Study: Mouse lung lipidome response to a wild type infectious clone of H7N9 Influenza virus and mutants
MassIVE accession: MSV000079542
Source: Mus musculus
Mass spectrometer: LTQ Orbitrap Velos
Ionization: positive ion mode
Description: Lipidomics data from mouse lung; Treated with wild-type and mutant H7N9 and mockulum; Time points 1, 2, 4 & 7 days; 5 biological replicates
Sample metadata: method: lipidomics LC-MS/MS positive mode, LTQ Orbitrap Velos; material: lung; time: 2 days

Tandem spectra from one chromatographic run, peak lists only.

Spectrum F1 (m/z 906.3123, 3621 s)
237.045 7
281.158 9
300.024 10
341.073 13
355.117 37
429.082 57
504.311 17
506.464 14
507.442 8
561.574 6
562.430 8
747.791 7
824.636 7
827.943 5
829.247 100
842.657 9
843.599 5
845.712 7
846.573 13
873.735 5
888.038 6
888.923 8

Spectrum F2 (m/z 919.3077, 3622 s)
563.636 19
638.156 18
680.793 19
685.809 19
691.614 20
757.816 67
783.911 17
800.875 21
801.525 21
834.753 100
836.536 26
837.828 47
842.392 18
844.819 18
855.977 55
856.857 45
859.574 93
860.747 56
861.657 34
872.030 19
901.239 95
902.129 31

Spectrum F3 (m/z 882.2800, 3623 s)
163.061 5
237.079 100
238.080 45
239.076 59
240.077 11
311.098 4
313.095 4

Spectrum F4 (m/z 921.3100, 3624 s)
305.999 57
529.456 19
679.504 25
703.721 14
704.660 14
714.888 13
744.719 20
785.718 25
803.818 12
805.777 18
810.751 40
811.532 15
828.220 16
836.742 100
859.137 16
859.882 15
861.716 18
862.789 22
876.668 13
885.820 32
903.579 30
904.182 22

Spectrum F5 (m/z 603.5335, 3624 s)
135.030 5
149.028 4
165.081 3
247.241 14
264.223 4
265.215 59
287.178 6
321.227 12
339.260 27
361.340 2
363.341 4
511.419 4
529.510 17
547.546 4
584.611 5
585.558 17
603.525 100

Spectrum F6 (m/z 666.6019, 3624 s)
140.085 11
159.138 11
184.074 35
199.154 11
208.075 12
268.002 10
310.285 21
311.294 100
312.299 52
313.268 14
327.231 16
341.304 75
361.274 11
383.259 26
407.361 10
434.206 11
441.685 12
458.726 10
648.604 13

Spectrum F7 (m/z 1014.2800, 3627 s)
267.059 14
281.023 11
327.037 10
340.938 13
355.282 11
357.055 16
357.986 21
371.229 22
372.128 11
373.156 18
505.184 15
580.417 9
607.062 11
706.852 15
810.745 100
872.709 10
889.648 21
925.821 9
932.612 11
964.985 48
979.192 23
996.003 27

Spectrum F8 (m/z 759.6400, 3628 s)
183.982 100
184.867 6
618.690 12
661.601 11
741.690 17

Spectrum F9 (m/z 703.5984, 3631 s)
184.073 100
339.289 12
340.293 13

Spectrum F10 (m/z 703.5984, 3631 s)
184.033 84
339.286 25
340.268 26
364.234 100
365.266 95
390.315 15
391.246 13
605.637 6
643.637 8
685.614 71
686.615 6

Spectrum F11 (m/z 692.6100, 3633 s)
184.027 24
341.334 11
342.360 11
376.264 6
409.296 21
473.489 7
546.532 20
549.601 16
551.586 55
577.604 8
589.566 7
618.141 6
629.697 21
632.556 9
634.621 9
647.538 59
656.495 14
657.578 30
673.607 14
674.637 100
675.599 27
692.616 75

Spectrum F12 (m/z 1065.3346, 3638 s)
281.033 37
415.318 24
456.351 25
580.943 24
639.832 29
644.327 35
683.882 30
769.446 33
775.690 26
799.374 24
810.626 41
829.404 56
846.710 29
857.075 53
971.138 40
972.726 47
991.872 28
1007.037 55
1008.838 33
1020.368 64
1047.909 100
1048.632 66
